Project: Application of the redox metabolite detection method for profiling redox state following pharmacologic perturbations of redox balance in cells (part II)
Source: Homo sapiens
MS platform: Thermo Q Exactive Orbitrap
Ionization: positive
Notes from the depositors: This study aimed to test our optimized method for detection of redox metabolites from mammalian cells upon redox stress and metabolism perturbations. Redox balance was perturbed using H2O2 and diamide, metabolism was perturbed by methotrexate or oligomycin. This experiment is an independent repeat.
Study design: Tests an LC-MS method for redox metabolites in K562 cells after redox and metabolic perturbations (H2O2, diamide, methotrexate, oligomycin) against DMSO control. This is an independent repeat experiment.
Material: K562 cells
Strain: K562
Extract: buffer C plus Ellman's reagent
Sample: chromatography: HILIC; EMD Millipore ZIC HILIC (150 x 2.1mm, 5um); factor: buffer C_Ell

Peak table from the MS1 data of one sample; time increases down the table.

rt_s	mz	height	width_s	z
13	306.826	4.9e4	13	-
14	74.089	1.3e5	18	-
14	149.013	5.6e4	36	-
17	144.927	5.5e5	11	-
17	280.104	5.0e4	24	-
22	75.102	1.2e5	14	-
22	177.045	4.6e4	21	-
22	252.025	4.6e4	36	-
23	463.146	5.9e4	35	-
23	357.146	5.0e4	55	-
23	400.243	4.7e4	50	-
28	74.089	1.3e5	6	-
28	410.185	6.5e4	81	-
29	144.982	3.6e5	86	-
29	710.590	4.7e4	33	-
31	161.107	5.0e4	75	-
34	154.086	5.3e4	73	-
37	214.253	5.0e4	55	-
38	210.181	2.3e5	27	-
38	300.264	6.7e4	32	-
41	125.096	4.7e4	32	-
43	113.107	1.1e6	45	-
44	434.334	5.3e4	80	-
44	403.304	5.0e4	30	-
46	107.967	7.0e4	30	-
46	589.504	5.9e4	25	-
47	184.889	2.6e5	52	-
47	162.907	1.6e5	48	-
47	247.884	8.4e4	18	-
47	284.813	7.3e4	22	-
49	269.866	6.4e4	18	-
49	157.170	6.1e4	75	-
49	383.217	4.9e4	67	-
49	324.806	4.8e4	15	-
56	287.221	5.0e4	51	-
56	376.059	4.8e4	20	-
58	237.169	4.7e4	41	-
64	184.920	4.9e4	24	-
66	144.138	3.7e5	44	-
66	146.980	1.6e5	92	-
66	224.881	1.5e5	54	-
66	200.863	9.3e4	53	-
68	240.855	5.8e4	61	-
68	228.123	5.1e4	28	-
73	611.183	5.9e4	15	-
75	123.040	5.2e4	20	-
77	74.113	1.3e5	15	-
79	169.133	7.2e4	15	-
79	169.170	5.5e4	22	-
79	70.065	5.5e4	28	-
81	237.196	6.1e5	48	1
81	272.258	4.9e4	20	-
83	74.094	3.0e5	13	-
83	362.022	5.5e4	31	-
83	172.133	4.6e4	24	-
86	234.917	2.0e5	36	-
86	282.221	6.1e4	24	-
86	290.883	5.7e4	39	-
86	143.039	4.9e4	22	-
88	74.079	1.1e5	17	-
88	340.881	6.2e4	28	-
88	212.164	5.5e4	9	-
88	684.200	5.2e4	15	-
88	399.346	5.0e4	22	-
99	461.325	1.1e6	11	-
99	598.946	1.1e6	9	-
99	75.797	1.0e6	9	-
99	80.096	1.0e6	9	-
99	181.122	1.0e6	11	-
99	77.947	9.8e5	9	-
99	77.909	9.7e5	9	-
99	536.503	9.6e5	11	-
99	894.661	9.5e5	9	3
99	876.317	9.3e5	9	-
99	80.059	9.2e5	9	-
99	80.095	9.1e5	9	-
99	75.760	8.8e5	9	-
99	90.062	8.6e5	9	-
99	84.395	8.3e5	17	-
99	546.413	8.2e5	9	-
99	538.518	8.2e5	19	-
99	82.246	8.1e5	9	-
99	73.610	7.9e5	9	-
99	75.759	7.9e5	9	-
99	80.058	7.8e5	9	-
99	75.796	7.7e5	9	-
99	878.633	6.2e5	21	-
99	73.609	6.2e5	9	-
101	803.492	1.2e6	8	1
101	754.534	1.1e6	19	-
101	862.628	9.2e5	13	-
101	692.521	8.8e5	15	-
101	88.059	8.5e5	11	-
101	764.595	8.3e5	17	-
101	91.504	7.6e5	11	-
101	279.158	7.3e5	13	-
101	88.062	7.2e5	11	-
101	90.060	6.9e5	11	-
101	91.502	6.4e5	11	-
101	88.057	5.4e5	11	-
101	93.175	5.3e5	13	-
101	765.558	4.9e5	9	-
103	81.506	1.1e6	15	-
103	87.509	1.0e6	19	-
103	800.612	9.3e5	30	-
103	81.504	9.1e5	17	-
103	533.419	8.6e5	13	-
103	96.068	8.0e5	19	-
103	96.066	7.5e5	19	-
103	82.955	6.2e5	15	-
105	78.503	8.1e5	17	-
105	94.507	6.3e5	13	-
105	78.502	6.3e5	17	-
105	729.590	5.9e5	17	-
105	726.538	5.5e5	13	-
107	740.521	8.4e5	17	-
107	842.658	7.1e5	15	-
107	785.649	7.1e5	23	-
107	689.557	7.0e5	17	-
107	775.638	6.8e5	15	-
107	650.438	6.3e5	8	-
107	406.999	6.2e5	8	-
107	87.623	6.1e5	8	-
107	84.730	5.8e5	15	-
107	94.506	5.6e5	21	-
107	700.525	4.0e5	13	-
109	459.993	8.6e5	6	-
109	345.274	8.0e5	11	-
109	801.618	6.9e5	15	-
109	502.039	6.6e5	8	-
109	731.603	6.3e5	26	-
109	425.010	6.2e5	8	-
109	316.320	6.0e5	17	-
109	332.206	5.8e5	8	-
109	585.269	5.8e5	8	-
109	791.623	5.0e5	11	-
109	125.000	3.3e5	13	-
111	482.323	7.5e5	17	-
111	438.297	6.8e5	17	-
111	284.196	4.8e5	11	-
111	568.338	4.8e5	11	-
111	356.351	4.3e5	11	-
111	730.570	3.8e5	11	-
111	249.184	3.2e5	11	-
114	191.164	9.0e5	8	-
114	400.341	6.2e5	17	-
114	544.338	6.0e5	19	-
114	209.153	5.6e5	11	-
114	330.336	5.1e5	13	-
114	426.357	4.8e5	8	-
114	841.648	4.6e5	13	-
114	549.976	4.5e5	8	-
114	840.643	4.2e5	11	-
114	508.375	3.6e5	11	-
116	494.323	1.1e6	17	-
116	482.359	7.6e5	15	-
116	643.223	5.4e5	13	-
118	251.185	1.0e6	11	-
118	113.107	8.0e5	99	-
118	564.358	4.5e5	8	-
118	185.165	4.5e5	90	-
118	211.096	4.1e5	8	-
118	608.385	2.8e5	11	-
120	197.117	1.1e6	9	-
120	142.032	1.0e6	11	-
120	532.084	1.0e6	11	-
120	669.203	9.2e5	13	1
120	91.052	7.1e5	8	-
120	438.168	6.5e5	11	-
120	494.140	6.0e5	11	-
120	739.885	5.3e5	11	-
120	167.154	5.0e5	86	-
120	83.775	4.8e5	9	-
120	95.040	4.8e5	11	-
120	217.064	4.5e5	8	-
120	163.133	2.6e5	13	-
122	476.305	7.6e5	11	-
122	372.309	6.0e5	15	-
122	116.033	5.1e5	11	-
122	144.138	4.8e5	19	-
122	274.273	4.6e5	13	-
122	827.488	4.1e5	13	-
122	371.326	3.9e5	15	-
122	838.525	3.6e5	6	-
122	120.081	2.9e5	13	-
124	432.280	1.2e6	11	-
124	226.179	9.1e5	11	-
124	157.133	5.3e5	114	-
124	432.309	5.0e5	11	-
124	468.307	4.5e5	13	-
124	282.278	4.2e5	21	-
124	686.228	4.2e5	9	-
124	495.378	3.5e5	11	-
124	442.036	2.8e5	9	-
124	742.535	2.7e5	13	-
124	450.351	2.4e5	9	-
124	302.304	1.9e5	30	-
124	308.169	1.3e5	6	-
126	244.190	8.5e5	9	-
126	836.548	5.4e5	21	-
